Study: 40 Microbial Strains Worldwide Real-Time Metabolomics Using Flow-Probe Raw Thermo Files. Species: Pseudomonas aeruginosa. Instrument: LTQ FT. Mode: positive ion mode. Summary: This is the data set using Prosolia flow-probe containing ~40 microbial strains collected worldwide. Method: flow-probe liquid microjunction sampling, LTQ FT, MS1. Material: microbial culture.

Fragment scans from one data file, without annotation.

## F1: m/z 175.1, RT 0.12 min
other peaks [<15%]:
147.9 / 132.9 / 156.9 / 158.9 / 119.0 / 129.9 / 133.9 / 92.8 / 165.7 / 155.9
main peaks [>15%]:
146.9 / 145.9 / 157.9

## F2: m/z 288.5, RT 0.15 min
other peaks [<15%]:
143.9 / 162.9 / 175.9 / 271.1 / 159.9 / 188.0 / 186.0 / 172.9 / 119.9 / 173.9 / 189.0 / 228.1 / 189.9
main peaks [>15%]:
161.9 / 270.1 / 174.9 / 158.9 / 171.9

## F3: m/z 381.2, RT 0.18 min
main peaks [>15%]:
363.0 / 218.9 / 201.0 / 320.9 / 334.9 / 364.0 / 336.1 / 361.9 / 351.1 / 372.0 / 253.1 / 352.0 / 350.6 / 371.1 / 279.9 / 372.5 / 294.9 / 278.9

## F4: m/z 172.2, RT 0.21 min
other peaks [<15%]:
145.9 / 130.8 / 156.9 / 98.8 / 128.0 / 131.9 / 157.8 / 126.8 / 128.9 / 69.8
main peaks [>15%]:
144.9 / 143.9 / 153.9 / 152.9 / 154.9 / 112.8 / 163.0 / 142.9

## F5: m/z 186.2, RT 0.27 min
other peaks [<15%]:
176.8 / 126.9 / 112.8 / 169.9 / 161.8 / 144.0 / 130.0 / 155.9
main peaks [>15%]:
157.9 / 86.8 / 167.9 / 166.9 / 156.9 / 168.9 / 158.9 / 85.8 / 176.0 / 124.8

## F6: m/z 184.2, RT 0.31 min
other peaks [<15%]:
155.9 / 59.7 / 165.9 / 86.8 / 166.9 / 154.9 / 167.9 / 156.8 / 70.8 / 154.0 / 128.9 / 142.8
main peaks [>15%]:
85.8 / 124.8

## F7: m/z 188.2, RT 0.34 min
other peaks [<15%]:
146.8 / 131.9 / 160.9 / 142.9 / 173.9 / 168.9 / 161.9 / 157.9 / 143.9 / 132.9 / 128.9
main peaks [>15%]:
145.9 / 159.9 / 170.9 / 169.9 / 158.9 / 141.9 / 171.9

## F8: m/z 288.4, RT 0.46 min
other peaks [<15%]:
143.9 / 162.9 / 174.9 / 271.1 / 159.9 / 173.0 / 186.0 / 119.9 / 175.9 / 200.0 / 161.0 / 228.1 / 214.0 / 188.0
main peaks [>15%]:
161.9 / 270.1 / 158.9 / 171.9

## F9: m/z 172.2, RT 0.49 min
other peaks [<15%]:
131.9 / 145.9 / 153.9 / 129.9 / 158.0 / 162.0 / 116.9 / 129.0 / 98.8 / 154.8 / 130.8 / 147.0 / 134.9 / 112.7
main peaks [>15%]:
144.9 / 143.9 / 142.9 / 152.9

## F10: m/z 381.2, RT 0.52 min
other peaks [<15%]:
278.9 / 335.9 / 352.9 / 252.9 / 351.8 / 301.9 / 187.9 / 276.9
main peaks [>15%]:
218.9 / 200.9 / 320.9 / 363.0 / 334.9 / 211.1 / 364.1 / 294.9 / 279.8 / 362.0

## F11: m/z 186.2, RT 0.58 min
other peaks [<15%]:
158.9 / 166.9 / 161.9 / 143.9 / 169.0 / 129.9 / 156.0 / 86.8 / 142.9 / 85.9 / 170.9 / 170.0 / 69.7 / 177.1
main peaks [>15%]:
157.9 / 167.9 / 175.9 / 156.9

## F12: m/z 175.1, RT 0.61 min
other peaks [<15%]:
147.9 / 132.9 / 158.9 / 118.9 / 133.9 / 129.9 / 156.9
main peaks [>15%]:
157.9 / 146.9 / 145.9

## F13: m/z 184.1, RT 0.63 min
other peaks [<15%]:
156.9 / 128.9 / 165.9 / 124.8 / 166.9 / 59.8 / 161.8 / 143.8 / 86.9 / 169.9 / 130.0 / 69.8
main peaks [>15%]:
155.9 / 85.8 / 167.9 / 154.9 / 153.9

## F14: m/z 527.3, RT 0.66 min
other peaks [<15%]:
358.1 / 211.0 / 366.1 / 348.1 / 468.1 / 510.1 / 508.1 / 398.8 / 305.1 / 437.1 / 407.1
main peaks [>15%]:
357.1 / 381.2 / 365.1 / 347.1 / 467.1 / 509.2 / 382.2

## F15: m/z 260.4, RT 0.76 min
other peaks [<15%]:
242.1 / 162.9 / 143.9 / 171.9 / 175.9 / 159.9 / 119.8 / 187.9 / 172.9 / 243.1 / 185.9 / 199.9 / 189.9 / 214.0 / 188.9
main peaks [>15%]:
161.9 / 174.9 / 158.9

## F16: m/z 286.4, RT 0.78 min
other peaks [<15%]:
269.0
main peaks [>15%]:
161.9 / 173.9 / 159.9 / 268.1 / 172.0 / 159.0 / 187.9 / 145.9 / 198.0 / 183.9 / 202.0 / 185.9 / 131.9 / 226.0 / 173.0 / 184.9 / 174.9

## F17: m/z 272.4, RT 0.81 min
other peaks [<15%]:
172.9 / 185.9 / 174.0 / 187.0 / 145.9 / 188.0 / 160.9 / 184.9 / 131.9 / 200.0
main peaks [>15%]:
158.9 / 171.9 / 159.9

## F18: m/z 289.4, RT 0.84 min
other peaks [<15%]:
171.9 / 174.9 / 143.9 / 162.9 / 271.2 / 159.9 / 186.0 / 119.8 / 175.9 / 172.9 / 228.1 / 214.1 / 188.0 / 200.1 / 163.9
main peaks [>15%]:
161.9 / 270.1 / 158.9

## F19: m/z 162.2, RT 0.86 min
other peaks [<15%]:
133.9 / 144.9 / 120.8 / 131.9 / 104.8 / 145.9 / 115.9 / 143.0 / 130.9 / 134.9
main peaks [>15%]:
143.9 / 119.9 / 132.8 / 161.9

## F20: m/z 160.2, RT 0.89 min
other peaks [<15%]:
117.8 / 67.7 / 141.8 / 119.8 / 92.8 / 104.8 / 115.8
main peaks [>15%]:
129.9 / 130.9 / 131.8 / 91.8 / 132.9

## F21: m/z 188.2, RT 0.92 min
other peaks [<15%]:
146.9 / 173.9 / 160.8 / 157.9 / 161.9 / 143.9 / 117.8 / 119.8 / 133.0 / 143.0
main peaks [>15%]:
145.9 / 159.9 / 170.9 / 169.9 / 131.9 / 172.0 / 158.9 / 141.9

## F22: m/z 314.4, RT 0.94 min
other peaks [<15%]:
159.9 / 145.9 / 198.0 / 216.0 / 188.0 / 230.0 / 159.0 / 184.0 / 202.0 / 131.9 / 186.0 / 174.9 / 212.0
main peaks [>15%]:
296.1 / 161.9 / 174.0 / 171.9 / 297.2

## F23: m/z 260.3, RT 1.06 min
other peaks [<15%]:
242.1 / 162.9 / 143.9 / 171.9 / 175.9 / 160.0 / 119.9 / 187.9 / 172.9 / 243.1 / 186.0 / 189.0 / 214.1 / 199.9 / 189.9
main peaks [>15%]:
161.9 / 174.9 / 158.9

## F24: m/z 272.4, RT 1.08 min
other peaks [<15%]:
172.9 / 186.0 / 174.0 / 187.0 / 188.0 / 145.9 / 160.9 / 131.9 / 200.0 / 184.9 / 201.0 / 174.9 / 214.0
main peaks [>15%]:
158.9 / 171.9 / 159.9

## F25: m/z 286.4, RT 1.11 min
other peaks [<15%]:
269.1
main peaks [>15%]:
161.9 / 173.9 / 159.9 / 268.1 / 172.0 / 158.9 / 188.0 / 198.0 / 145.9 / 202.0 / 184.0 / 186.0 / 131.9 / 173.0 / 226.0 / 184.9 / 174.9

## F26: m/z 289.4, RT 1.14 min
other peaks [<15%]:
162.9 / 143.9 / 271.1 / 159.9 / 186.0 / 172.9 / 175.9 / 119.8 / 188.0 / 214.0 / 228.0 / 200.0 / 164.0
main peaks [>15%]:
161.9 / 270.1 / 158.9 / 171.9 / 174.9

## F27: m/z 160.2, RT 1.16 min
other peaks [<15%]:
117.8 / 67.7 / 141.9 / 92.8 / 119.9 / 104.9 / 144.1 / 145.8
main peaks [>15%]:
129.9 / 130.9 / 131.9 / 132.8 / 91.8

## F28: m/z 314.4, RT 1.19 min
other peaks [<15%]:
159.9 / 198.0 / 145.9 / 216.0 / 159.0 / 187.9 / 230.0 / 184.0 / 202.0 / 186.0 / 131.9 / 212.0 / 173.0
main peaks [>15%]:
296.1 / 161.9 / 173.9 / 171.9 / 297.2

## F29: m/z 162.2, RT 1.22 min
other peaks [<15%]:
133.9 / 120.9 / 104.8 / 115.9 / 131.9 / 146.0 / 130.8 / 134.9 / 143.0 / 118.9 / 105.8 / 93.9
main peaks [>15%]:
143.9 / 119.8 / 132.9 / 161.9 / 144.9

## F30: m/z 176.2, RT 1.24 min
other peaks [<15%]:
147.9 / 158.9 / 159.8 / 132.9 / 175.9 / 118.9 / 133.9 / 129.9 / 148.9 / 92.8
main peaks [>15%]:
157.9 / 146.9 / 145.9

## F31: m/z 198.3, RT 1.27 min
other peaks [<15%]:
180.0 / 157.9 / 171.0 / 182.0 / 168.9 / 181.0 / 175.9 / 142.9 / 154.9
main peaks [>15%]:
182.9 / 183.9 / 170.0

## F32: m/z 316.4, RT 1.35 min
other peaks [<15%]:
162.9 / 143.9 / 159.9 / 174.9 / 172.9 / 186.0 / 173.9 / 200.0 / 217.0 / 119.8 / 199.0 / 214.0
main peaks [>15%]:
161.9 / 298.2 / 158.9 / 297.2 / 172.0 / 299.1

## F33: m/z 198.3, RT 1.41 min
other peaks [<15%]:
179.9 / 171.0 / 157.9 / 182.0 / 181.0 / 169.0 / 175.9 / 142.9 / 154.9
main peaks [>15%]:
183.0 / 184.0 / 170.0

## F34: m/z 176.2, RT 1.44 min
other peaks [<15%]:
145.9 / 159.9 / 158.9 / 147.9 / 175.9 / 132.9 / 118.9 / 129.9 / 133.9 / 160.9 / 148.9
main peaks [>15%]:
157.9 / 146.9

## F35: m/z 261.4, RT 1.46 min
other peaks [<15%]:
242.1 / 162.9 / 143.9 / 171.9 / 175.9 / 159.9 / 119.8 / 243.1 / 185.9 / 187.9 / 173.0 / 200.0 / 214.0 / 163.9 / 190.0
main peaks [>15%]:
161.9 / 158.9 / 174.9

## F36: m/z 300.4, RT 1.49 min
other peaks [<15%]:
186.0 / 161.9 / 283.2 / 216.0 / 187.0 / 160.9 / 145.9 / 188.0 / 200.0 / 214.0 / 202.0 / 131.9
main peaks [>15%]:
158.9 / 171.9 / 282.2 / 172.9 / 159.9 / 173.9

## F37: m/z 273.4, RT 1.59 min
other peaks [<15%]:
161.9 / 172.9 / 185.9 / 173.9 / 174.9 / 256.1 / 145.9 / 188.0 / 160.9 / 143.8 / 187.0 / 131.9 / 200.0 / 214.1
main peaks [>15%]:
158.9 / 171.9 / 159.9
